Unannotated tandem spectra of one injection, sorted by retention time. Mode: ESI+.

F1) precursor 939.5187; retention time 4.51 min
303.1714 4
435.2535 4
469.1665 3
475.1866 3
684.3401 4
935.4784 4
935.5462 4
936.5519 3
937.5341 5
939.5124 100

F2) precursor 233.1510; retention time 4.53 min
81.9604 7
94.0644 10
101.0573 8
143.0889 8
168.0750 10
200.0865 8
210.1134 9
212.0700 8
222.1269 10
233.1510 100

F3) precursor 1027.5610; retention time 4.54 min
123.0424 3
231.1342 3
447.2682 3
497.2954 3
519.2907 4
1023.6097 6
1023.6555 7
1024.6064 7
1025.6085 4
1027.5696 100

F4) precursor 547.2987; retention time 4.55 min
97.1029 24
125.0952 24
189.1084 24
215.1279 100
335.1800 20
511.3291 15
544.2784 19
544.7815 28
545.3107 52
545.3442 39

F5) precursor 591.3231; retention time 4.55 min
189.1141 20
215.1272 36
227.1280 17
369.2260 15
571.3138 32
588.3352 15
588.7965 17
589.3055 48
589.3738 35
591.3179 100

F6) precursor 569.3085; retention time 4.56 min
125.0958 9
189.1160 11
215.1292 49
216.1330 14
566.2980 21
566.3740 22
566.8029 10
567.3132 33
567.4022 9
569.3049 100

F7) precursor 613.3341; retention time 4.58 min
89.0608 10
171.0988 8
199.1349 7
215.1258 31
593.3472 7
610.3276 23
610.7977 8
610.8425 20
611.3400 43
613.3323 100

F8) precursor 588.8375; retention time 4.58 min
89.0618 15
125.0909 15
133.0896 14
189.1254 17
215.1266 100
245.1418 15
570.3292 14
573.3443 17
585.3268 19
587.3372 54

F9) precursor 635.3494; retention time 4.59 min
189.1105 7
197.1270 9
215.1284 39
615.3436 10
615.8482 7
632.3408 17
632.4084 8
632.8824 9
633.3597 30
635.3430 100

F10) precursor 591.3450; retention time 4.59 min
89.0612 29
171.1044 17
215.1289 100
216.1363 18
303.1867 24
559.3380 16
571.3594 22
588.3089 27
589.3329 59
589.8209 19

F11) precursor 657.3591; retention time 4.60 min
133.0896 7
145.0900 10
215.1270 28
435.2715 6
654.3537 14
654.8680 17
655.2672 6
655.3279 13
655.3700 30
657.3566 100

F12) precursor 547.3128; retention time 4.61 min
125.0969 53
213.1146 53
227.1288 92
359.2045 78
373.2195 49
387.2078 50
511.2897 71
529.3026 100
545.3118 49
545.3428 91

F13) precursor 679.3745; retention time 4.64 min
133.0859 13
177.1110 13
184.0714 11
215.1288 100
259.1568 11
303.1879 11
676.3901 23
676.8813 24
677.3925 42
679.3705 90

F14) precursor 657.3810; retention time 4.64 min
125.0955 38
133.0880 37
215.1297 100
216.1313 27
654.3208 36
654.8750 27
655.2562 46
655.3264 70
655.3691 56
655.8464 31

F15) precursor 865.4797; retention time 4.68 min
215.1272 9
263.1315 7
317.1492 7
616.2923 7
861.5131 9
862.4716 11
863.4323 12
863.4913 14
863.5296 11
865.4801 100

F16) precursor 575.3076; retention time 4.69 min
213.1131 59
227.1287 89
369.1905 34
387.1992 50
401.2139 82
415.2300 22
557.3012 39
573.3021 100
573.3735 40
575.3122 68

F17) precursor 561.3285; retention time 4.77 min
125.0951 28
133.0895 20
227.1269 20
373.2218 29
387.2388 39
401.2185 19
525.3091 19
543.3152 54
559.3238 64
561.3364 100

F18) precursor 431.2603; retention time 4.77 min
129.0469 5
133.0643 43
135.0791 5
139.0488 5
297.1369 19
298.1405 6
397.2841 5
429.2290 12
429.2761 14
431.2650 100

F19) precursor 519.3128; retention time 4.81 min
81.0711 13
147.0775 16
154.0966 14
165.0921 17
167.1072 19
185.1039 15
323.2579 14
501.3183 15
517.2807 94
517.3113 100

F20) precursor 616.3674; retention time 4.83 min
171.1360 27
199.1326 51
227.1305 46
333.2010 39
375.2275 27
540.0021 30
558.0162 48
613.3643 100
613.8567 46
614.3578 33

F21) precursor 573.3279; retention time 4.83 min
125.0933 23
133.0856 25
227.1254 49
369.2295 32
385.2185 25
413.2198 42
555.3201 100
556.3165 38
570.3153 30
571.3290 54

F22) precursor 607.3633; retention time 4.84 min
133.0835 10
199.1350 12
205.1233 11
215.1283 13
604.3467 17
604.4356 9
605.3350 100
605.3930 31
605.8350 29
607.3706 86

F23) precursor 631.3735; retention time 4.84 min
155.1079 48
171.1051 46
199.1366 44
227.1220 65
453.2577 42
627.8502 59
628.3466 76
628.8602 65
629.3168 50
629.3607 100

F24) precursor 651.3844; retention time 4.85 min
137.0940 10
199.1333 15
201.1131 8
215.1390 10
648.3463 12
648.4131 11
648.8546 11
649.3592 64
649.8621 44
651.3879 100

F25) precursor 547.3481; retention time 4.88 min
227.1274 20
359.2428 36
369.2267 32
387.2376 100
388.2445 19
529.3371 77
530.3476 22
545.3072 25
545.3413 24
547.3553 57

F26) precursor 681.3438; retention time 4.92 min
89.0580 15
213.1141 16
216.1305 14
227.1286 18
678.3976 30
678.8827 16
679.3434 37
679.3967 49
679.4492 42
681.3447 100

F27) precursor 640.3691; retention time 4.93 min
189.1088 32
199.1326 16
215.1273 32
227.1308 22
397.2291 19
637.3562 54
637.4308 27
638.3140 26
638.3990 26
640.3677 100

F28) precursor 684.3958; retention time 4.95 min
87.0464 25
89.0595 15
184.0728 18
215.1297 31
227.1292 20
493.2434 16
681.3411 100
681.4617 18
682.3578 57
684.3988 92

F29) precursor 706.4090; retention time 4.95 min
197.1349 11
215.1285 31
337.2308 13
339.2516 12
393.2293 17
687.4081 11
703.4071 46
703.9330 16
704.4274 40
706.4064 100

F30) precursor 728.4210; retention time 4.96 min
153.0908 21
189.1125 19
199.1356 19
323.2548 15
579.3662 12
629.8818 14
725.3635 30
725.9249 13
726.9056 16
728.4211 100

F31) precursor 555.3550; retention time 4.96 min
89.0607 35
125.0950 38
199.1330 31
215.1290 28
293.2109 34
323.2088 25
399.2393 26
552.3245 32
553.3298 73
555.3468 100

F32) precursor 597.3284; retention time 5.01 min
125.0983 3
127.1121 3
189.1101 3
227.1304 3
409.2174 11
437.2058 4
583.3318 3
594.3376 7
595.3412 36
597.3229 100

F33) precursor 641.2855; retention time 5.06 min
227.0620 16
227.1272 40
245.0702 18
263.0810 13
453.1832 24
454.1841 17
455.2267 12
471.1941 14
639.3348 17
641.2862 100

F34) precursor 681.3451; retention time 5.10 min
215.1241 11
227.1235 15
245.1522 8
493.2432 15
678.3931 17
678.8980 18
679.3379 25
679.3970 29
679.4555 64
681.3480 100

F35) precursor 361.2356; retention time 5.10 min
99.0433 12
123.0417 9
156.0608 6
263.0905 6
282.2269 11
289.1320 9
341.2556 8
345.2032 10
359.2113 11
361.2348 100

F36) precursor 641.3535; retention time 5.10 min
189.1131 62
199.1326 50
227.1346 39
397.2416 31
453.1808 53
638.3540 66
639.3242 54
639.3655 84
639.4421 31
641.3525 100

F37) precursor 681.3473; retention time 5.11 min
199.1340 7
267.1213 6
437.2167 8
493.2241 9
678.4006 11
678.8981 10
679.3320 18
679.4115 34
679.4581 69
681.3429 100

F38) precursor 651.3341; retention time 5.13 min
133.0874 11
273.1688 10
409.2143 13
587.2935 15
648.3782 17
648.8650 16
649.3369 27
649.3745 42
649.4424 12
651.3384 100

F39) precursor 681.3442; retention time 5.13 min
141.0874 7
143.1057 8
151.1159 8
184.0739 15
189.1088 7
199.1306 9
678.3981 26
678.9013 12
679.4625 100
681.3447 66

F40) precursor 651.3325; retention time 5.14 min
215.1291 38
321.2395 16
327.1549 15
648.3392 21
648.3962 24
648.8533 18
649.3596 48
649.4402 20
649.7019 13
651.3320 100

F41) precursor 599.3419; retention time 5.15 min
125.0994 27
189.1117 44
227.1310 65
415.2301 30
439.2436 26
581.3359 38
585.3218 33
596.3585 70
597.2842 36
597.3315 100

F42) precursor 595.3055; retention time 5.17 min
99.0433 10
125.1008 8
227.1256 8
239.1653 8
249.1401 10
407.1974 11
591.3469 10
592.3569 23
593.3351 50
595.3114 100

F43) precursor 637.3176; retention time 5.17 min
139.1103 18
177.1107 24
199.1276 24
215.1291 19
634.3668 93
634.8253 28
634.8745 53
635.3795 100
635.4310 44
637.3168 99

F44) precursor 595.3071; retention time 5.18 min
89.0580 8
125.0937 6
133.0840 6
177.1140 5
287.1443 5
407.2414 5
579.2520 5
592.3463 12
593.3314 33
595.3101 100

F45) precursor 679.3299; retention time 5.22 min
89.0613 16
109.1029 10
184.0724 22
215.1290 14
675.3657 11
676.3957 19
676.9011 12
677.3953 32
677.4277 28
679.3281 100

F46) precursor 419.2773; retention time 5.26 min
139.1164 4
198.1275 4
270.1853 6
299.1722 5
342.1485 5
377.1932 4
417.2182 8
417.2656 11
417.3165 6
419.2794 100

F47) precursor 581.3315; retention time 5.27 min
121.0999 12
127.0760 12
199.1283 25
215.1295 16
227.1268 11
409.2243 17
578.3444 16
579.3103 25
579.3508 100
581.3301 58

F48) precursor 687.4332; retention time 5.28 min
184.0715 13
227.1282 23
267.1531 13
319.2193 13
501.2800 16
635.3759 13
683.8689 21
684.3949 31
685.4012 46
687.4333 100

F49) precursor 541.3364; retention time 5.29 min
125.0968 42
143.1047 29
155.1055 30
227.1318 39
227.1710 32
399.2326 40
521.3493 40
523.3483 28
539.2892 33
541.3337 100

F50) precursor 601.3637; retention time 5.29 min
157.0886 11
189.1163 11
227.1292 11
253.1513 10
369.2412 10
441.2489 10
565.3251 14
583.3569 13
584.3565 10
599.3794 100

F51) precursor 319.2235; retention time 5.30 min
135.1170 16
143.0906 13
175.1074 13
215.1357 18
216.1471 13
263.2349 13
282.2578 14
282.2787 16
317.2129 83
319.2257 100

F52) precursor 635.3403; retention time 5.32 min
133.0852 9
249.1066 10
251.0728 9
279.1691 9
393.2310 8
631.8635 10
632.3488 13
632.3831 16
633.3625 57
635.3409 100

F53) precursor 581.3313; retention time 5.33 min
121.1038 5
155.1100 5
171.1041 5
189.1122 6
421.2230 6
455.2249 5
578.3441 7
579.3138 12
579.3541 19
581.3306 100

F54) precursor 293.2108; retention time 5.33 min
91.0570 12
95.0865 9
135.1147 11
165.1313 12
231.0623 12
231.1815 9
231.2119 11
277.2141 12
291.1833 13
293.2086 100

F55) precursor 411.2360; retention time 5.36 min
147.1163 6
149.1284 4
161.1366 4
189.1080 4
259.1382 4
271.0555 5
343.1419 4
391.2593 4
409.2581 5
411.2350 100

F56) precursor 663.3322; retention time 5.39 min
133.0815 6
215.1257 6
227.1282 7
249.1065 7
437.2118 7
475.2483 8
660.4083 8
661.3253 6
661.3922 10
663.3323 100

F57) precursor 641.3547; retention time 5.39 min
125.0937 32
189.1091 27
227.1268 100
415.2332 44
453.2526 86
454.2581 27
623.3407 64
624.3537 28
639.3483 42
641.3549 35

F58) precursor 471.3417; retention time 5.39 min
107.0864 31
184.0715 17
221.1332 16
317.2095 15
405.1546 25
423.1715 24
453.3402 40
468.3170 16
469.3110 44
471.3392 100

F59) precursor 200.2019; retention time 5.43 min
88.0778 19
96.0563 8
98.0816 5
114.1275 10
116.0647 6
121.0079 6
158.0606 9
158.9623 5
190.1109 7
200.2022 100

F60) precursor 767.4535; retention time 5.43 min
199.1317 8
215.1318 10
227.1256 11
353.2309 10
763.4485 12
764.4464 23
764.9552 8
765.4352 31
765.9309 8
767.4545 100

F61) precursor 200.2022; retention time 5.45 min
116.1022 5
119.0886 4
122.1022 10
163.0699 5
181.1231 6
183.1022 5
189.1097 5
200.2028 100

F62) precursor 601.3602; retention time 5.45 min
171.1369 42
187.1398 38
227.1279 81
397.2252 78
413.2509 97
415.2334 76
583.3391 58
598.3132 48
598.3628 50
599.3610 100

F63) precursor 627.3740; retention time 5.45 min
199.1331 32
227.1290 29
397.2269 22
415.2331 22
439.2677 29
609.3205 31
609.3638 31
624.0362 35
624.3470 100
625.3305 63

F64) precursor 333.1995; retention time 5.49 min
119.0938 10
136.1179 8
147.1207 9
249.0395 8
295.2384 9
309.1842 9
315.1905 12
325.1682 11
331.1991 15
333.2018 100

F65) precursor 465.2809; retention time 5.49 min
139.0475 10
143.1034 11
149.1335 10
275.0929 9
427.2849 12
429.1798 10
436.9323 12
463.2293 15
463.2607 26
465.2796 100

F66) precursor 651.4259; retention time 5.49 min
187.0923 41
193.1228 57
199.1351 43
215.1275 41
648.3716 100
648.4059 81
648.8849 61
649.3456 99
649.3792 78
649.4359 94

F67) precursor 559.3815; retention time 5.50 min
197.1126 6
317.1973 5
319.2256 6
459.2698 5
503.2955 8
556.3416 10
557.2727 7
557.3707 38
557.8070 5
559.3815 100

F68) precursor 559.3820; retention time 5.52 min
83.0482 6
111.0799 6
227.1316 9
369.2113 8
370.2292 7
539.3309 7
556.3630 7
557.3201 16
557.3632 29
559.3817 100

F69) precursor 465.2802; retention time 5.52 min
109.1025 14
149.0967 11
207.1772 11
277.2135 13
325.2719 14
330.6641 15
419.1826 11
445.3221 10
463.2597 14
465.2854 100

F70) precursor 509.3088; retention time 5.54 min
95.0468 7
155.1072 8
249.1496 9
271.2317 8
325.2694 9
366.2216 7
457.3724 7
473.3631 8
507.3237 8
509.3091 100

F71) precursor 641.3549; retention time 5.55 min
89.0594 65
125.0945 46
133.0998 55
400.2475 51
469.2464 85
638.3545 62
638.3854 66
639.3359 60
639.3775 100
639.4182 65

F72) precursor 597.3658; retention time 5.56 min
145.1027 11
227.1278 11
337.2718 11
411.2416 12
445.2492 11
559.3586 10
561.8303 10
594.3433 19
595.3434 40
597.3589 100

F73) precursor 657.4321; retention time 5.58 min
163.0648 26
227.1258 24
313.2764 26
469.3376 30
637.3438 24
654.3906 53
655.3732 100
655.4385 23
655.8936 24
657.4344 74

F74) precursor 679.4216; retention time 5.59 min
133.0982 4
281.1628 4
491.3171 11
676.3958 8
676.4641 5
676.8840 5
677.3658 24
677.4555 8
677.8985 4
679.4147 100

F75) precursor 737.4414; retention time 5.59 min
115.0754 16
189.1129 19
227.1251 16
449.2561 16
733.4740 20
734.3777 19
734.4265 21
735.4150 34
735.4850 47
737.4451 100

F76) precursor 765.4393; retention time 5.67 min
199.1373 7
321.2435 7
459.2397 7
761.4244 8
761.9749 7
762.4226 14
762.4522 12
763.4316 34
763.5051 8
765.4370 100

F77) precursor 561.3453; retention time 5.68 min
93.0668 12
171.1258 11
221.1125 11
297.2384 11
345.2120 17
399.2690 14
558.3591 11
559.3217 73
559.3820 28
561.3383 100

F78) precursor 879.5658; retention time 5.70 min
184.0733 9
295.1158 6
307.2623 7
875.5303 12
876.4836 10
876.5206 11
876.5678 8
877.4336 12
877.5311 25
879.5667 100

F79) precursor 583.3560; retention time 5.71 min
89.0602 16
171.1032 13
215.1247 13
277.1004 16
307.2550 14
327.2000 16
339.2001 12
580.3406 48
581.3448 74
583.3530 100

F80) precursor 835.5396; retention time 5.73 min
125.0939 9
215.1260 8
261.1053 8
307.2643 9
831.4941 22
832.4268 13
832.5095 13
833.5129 28
833.9963 10
835.5400 100

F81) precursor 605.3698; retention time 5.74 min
307.2672 12
338.2702 14
426.3244 14
488.3085 11
602.3340 13
602.3774 30
602.8455 13
603.3580 59
603.8516 15
605.3631 100

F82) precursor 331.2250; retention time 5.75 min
106.0476 8
131.0421 8
134.1048 7
169.1539 7
175.1129 6
175.1485 9
189.0425 6
269.1896 6
271.2258 8
331.2244 100

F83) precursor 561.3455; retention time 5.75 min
89.0607 12
275.1272 17
307.2672 16
345.2094 9
541.3527 9
558.3324 20
558.8397 10
559.3254 32
559.3690 23
561.3394 100

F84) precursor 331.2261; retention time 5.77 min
149.0647 7
155.0694 9
173.1354 8
181.1042 7
213.1741 8
225.2197 9
233.0668 9
290.1922 7
313.2378 7
331.2236 100

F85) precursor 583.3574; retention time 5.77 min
121.0985 6
307.2621 19
323.2592 6
371.2452 7
563.3479 6
580.3522 27
580.4114 6
581.3417 35
581.8554 8
583.3586 100

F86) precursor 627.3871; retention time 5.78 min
106.0832 19
133.0887 19
307.2675 23
316.2835 29
381.2261 14
624.0272 42
624.3774 30
624.8777 23
625.3704 50
627.3826 100

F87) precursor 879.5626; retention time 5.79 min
133.0810 5
561.3442 4
781.5273 8
875.4847 7
875.5212 8
876.5311 13
877.0111 5
877.4694 7
877.5402 13
879.5620 100

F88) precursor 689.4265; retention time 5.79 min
184.0747 42
215.1215 32
241.1481 33
483.3067 51
484.3151 33
671.4096 44
686.4260 36
687.3708 57
687.4243 79
689.4217 100

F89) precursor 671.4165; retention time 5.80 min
133.0852 10
173.0966 12
215.1244 11
269.1560 10
301.1545 9
668.3866 20
668.9264 14
669.4156 29
669.8976 26
671.4075 100

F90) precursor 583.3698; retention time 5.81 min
95.0803 8
227.1260 8
279.2355 10
307.2604 23
399.2344 8
563.3601 14
580.3438 30
580.8455 19
581.3406 40
583.3627 100

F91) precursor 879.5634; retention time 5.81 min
199.1290 4
229.1405 4
307.2688 6
398.2282 4
781.5291 7
875.5079 15
876.4644 8
876.5118 9
877.5577 16
879.5602 100

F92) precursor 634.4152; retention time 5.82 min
142.0837 11
154.0842 34
436.3437 9
454.3542 100
455.3605 23
456.3544 8
472.3614 11
631.3503 8
631.4071 16
632.4360 11

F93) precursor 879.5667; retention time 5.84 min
293.1728 6
781.5281 6
782.5428 6
875.4627 5
875.5173 7
876.4849 9
877.4850 10
877.5525 22
877.6241 5
879.5652 100

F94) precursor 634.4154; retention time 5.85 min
154.0855 20
454.3550 100
455.3557 33
472.3610 30
473.3610 8
617.4107 16
631.3425 9
631.3912 23
632.4066 11
634.4089 9

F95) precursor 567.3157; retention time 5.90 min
81.0693 11
99.0780 9
165.0912 9
293.2065 10
323.2662 14
384.3026 14
564.3596 16
564.9846 10
565.3119 41
567.3135 100

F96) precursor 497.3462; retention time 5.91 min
184.0729 18
227.1481 4
307.2637 4
396.6665 3
446.7884 4
451.2025 5
494.2975 5
495.2668 3
495.3322 28
497.3444 100

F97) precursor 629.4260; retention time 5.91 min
149.0978 4
149.1353 5
261.2184 5
307.2573 4
441.2997 5
609.3619 5
626.3839 28
626.8761 25
627.3853 42
629.4219 100

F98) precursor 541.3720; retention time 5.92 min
163.1122 3
323.2481 4
324.2535 3
365.2304 4
521.3293 4
538.3399 18
538.8213 5
539.3255 28
539.8278 6
541.3690 100

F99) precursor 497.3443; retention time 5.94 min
89.0585 3
184.0731 11
307.2632 5
479.3260 3
481.3052 3
481.3806 3
494.3147 10
494.7914 3
495.3271 16
497.3452 100

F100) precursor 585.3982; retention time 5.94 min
97.1004 3
133.0847 4
291.1997 3
305.2497 3
323.2551 4
582.3563 26
582.8498 7
583.3564 18
583.8511 3
585.3988 100

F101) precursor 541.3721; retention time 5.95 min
213.1174 4
307.2581 3
323.2590 5
357.2252 3
401.2212 5
527.3245 4
538.3381 19
538.8235 5
539.3242 24
541.3712 100

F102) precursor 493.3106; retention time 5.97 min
107.0850 11
147.1148 10
184.0719 17
195.1008 11
307.2636 13
323.2530 11
490.3323 13
491.2897 29
491.7931 9
493.3149 100

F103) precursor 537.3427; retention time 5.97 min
155.1089 6
177.1228 7
183.1420 10
195.1137 6
275.2031 7
276.2113 7
279.1863 8
535.2771 7
535.3181 17
537.3371 100

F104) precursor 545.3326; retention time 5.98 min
213.1068 30
227.1270 60
307.2641 28
371.2409 40
401.2093 36
527.3268 32
542.3776 56
543.3301 45
543.3739 61
545.3387 100

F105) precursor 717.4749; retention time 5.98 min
109.1029 5
171.1018 6
227.1250 5
307.2647 9
515.3018 5
714.4408 13
714.9263 5
715.4109 13
715.4739 11
717.4753 100

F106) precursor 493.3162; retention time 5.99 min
109.0985 12
137.1310 15
184.0736 25
218.1438 12
223.1078 14
245.1450 11
490.2877 12
491.2835 18
491.3377 29
493.3162 100

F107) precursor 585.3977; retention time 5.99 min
135.1154 3
195.1219 3
227.1614 3
307.2577 6
321.2399 3
568.3310 4
582.3478 11
582.8523 14
583.3680 14
585.3962 100

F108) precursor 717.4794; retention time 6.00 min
227.1279 9
337.2077 5
416.2292 5
713.4355 5
714.4429 13
714.9459 5
715.4316 16
715.4969 6
715.9081 8
717.4747 100

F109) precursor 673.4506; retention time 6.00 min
81.0710 5
165.1284 4
467.3148 6
485.3059 5
653.4062 6
670.3666 5
670.4210 14
671.4224 11
671.9132 5
673.4481 100

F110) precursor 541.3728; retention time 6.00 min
133.0852 3
195.0978 3
307.2638 4
357.1974 2
371.2410 3
521.3307 2
538.3402 5
538.8325 3
539.3495 13
541.3702 100

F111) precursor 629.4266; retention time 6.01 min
99.0417 3
199.1333 3
307.2643 4
353.2153 3
415.2581 3
626.3691 8
626.3959 8
626.8594 5
627.3922 11
629.4249 100

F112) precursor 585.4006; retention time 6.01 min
89.0579 3
97.1008 3
133.0871 5
177.1204 2
397.2266 2
582.3570 7
582.8465 3
583.3351 3
583.3806 4
585.3967 100

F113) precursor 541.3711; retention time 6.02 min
123.1153 2
125.0947 3
307.2648 4
309.2785 2
318.2123 2
538.3392 4
538.8229 3
539.3499 11
539.8182 3
541.3714 100

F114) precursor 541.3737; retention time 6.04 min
109.1023 2
195.1189 2
227.2008 2
229.1499 2
273.2073 1
307.2617 5
538.3287 7
538.8253 2
539.3514 12
541.3741 100

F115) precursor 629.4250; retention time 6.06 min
89.0606 3
127.1111 2
133.0870 3
441.2907 2
609.3941 3
626.3791 5
626.4062 5
627.4073 9
627.8801 3
629.4231 100

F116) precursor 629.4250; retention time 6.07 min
89.0612 3
107.0879 4
137.1315 3
307.2644 5
609.4105 5
626.3886 7
626.8699 3
627.3848 15
627.8890 4
629.4255 100

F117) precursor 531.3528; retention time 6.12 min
201.1483 8
343.2464 16
369.2262 7
371.2405 10
387.2370 16
513.3403 22
529.3195 40
529.3571 25
529.8170 15
531.3518 100

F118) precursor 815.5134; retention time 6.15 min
227.1251 2
375.2046 1
729.3979 4
811.4959 2
811.5543 2
812.4424 1
812.4875 2
812.5247 2
813.4866 2
815.5126 100
